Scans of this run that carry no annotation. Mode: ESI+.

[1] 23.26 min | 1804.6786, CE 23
m/z          int
202.0889     999
817.5475     635
224.3823     558
197.7635     525
1073.4247    520
296.7613     509
302.6541     479

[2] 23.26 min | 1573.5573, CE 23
m/z          int
1249.7947    999
246.8328     947
160.6695     923
461.1175     919
308.4308     892
1422.9259    886
200.4099     886
328.1864     860
395.5827     826

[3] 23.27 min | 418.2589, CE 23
m/z          int
350.8928     999
76.9565      730
380.0125     674
116.8969     646
207.8483     618
199.1333     608
92.0513      562
189.1297     552
216.7808     542
74.0291      534

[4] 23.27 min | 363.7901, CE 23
m/z          int
186.1853     999
67.0781      987
207.2278     810
207.2460     788
211.0175     771
156.9687     758

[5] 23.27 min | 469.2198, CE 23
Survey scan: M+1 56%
m/z          int
469.2196     999
376.3705     372
67.0791      334

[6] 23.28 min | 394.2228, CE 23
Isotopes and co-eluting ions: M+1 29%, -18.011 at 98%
m/z          int
59.9814      999
58.9496      967
155.8347     949
377.7478     921
344.3441     904

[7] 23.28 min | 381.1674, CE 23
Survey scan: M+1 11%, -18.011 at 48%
m/z          int
381.1671     999
215.1424     56
69.8978      55
306.2511     52
195.2385     52
192.2339     49

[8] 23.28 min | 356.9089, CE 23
m/z          int
139.0258     999
146.1362     956
243.9050     889

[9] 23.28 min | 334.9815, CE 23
m/z          int
205.0231     999
112.0468     620
79.5368      515
58.5714      490
95.1610      489
56.4137      476
75.3290      471
63.6262      451
82.1105      443
101.3152     438

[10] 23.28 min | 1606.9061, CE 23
m/z          int
202.0889     999
1057.5112    626
944.4983     586
189.7495     538
293.5244     537
366.4169     528
272.8088     494
381.9737     490
417.3545     464
257.6235     459

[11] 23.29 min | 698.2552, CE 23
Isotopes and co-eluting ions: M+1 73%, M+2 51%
m/z          int
369.1227     999
221.0845     903
239.0941     805
295.1029     592
431.1349     485
299.0601     466
482.5875     454
75.0295      452
225.0437     440

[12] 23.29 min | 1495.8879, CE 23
m/z          int
999.5077     999
1444.4274    997
1127.6512    976
1376.4698    887
382.2798     882
844.5009     871
291.0880     808

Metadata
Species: Homo sapiens
Mass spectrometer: Thermo Orbitrap Exploris 240
Preparation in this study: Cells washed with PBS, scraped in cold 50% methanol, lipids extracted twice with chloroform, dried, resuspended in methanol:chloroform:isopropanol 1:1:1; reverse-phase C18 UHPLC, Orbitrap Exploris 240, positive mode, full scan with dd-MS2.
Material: cultured fibroblast cells
Strain: HFF-hTERT fibroblasts
Time: 48 hours post infection
Treatment: HCMV infection (TB40/E-GFP)
This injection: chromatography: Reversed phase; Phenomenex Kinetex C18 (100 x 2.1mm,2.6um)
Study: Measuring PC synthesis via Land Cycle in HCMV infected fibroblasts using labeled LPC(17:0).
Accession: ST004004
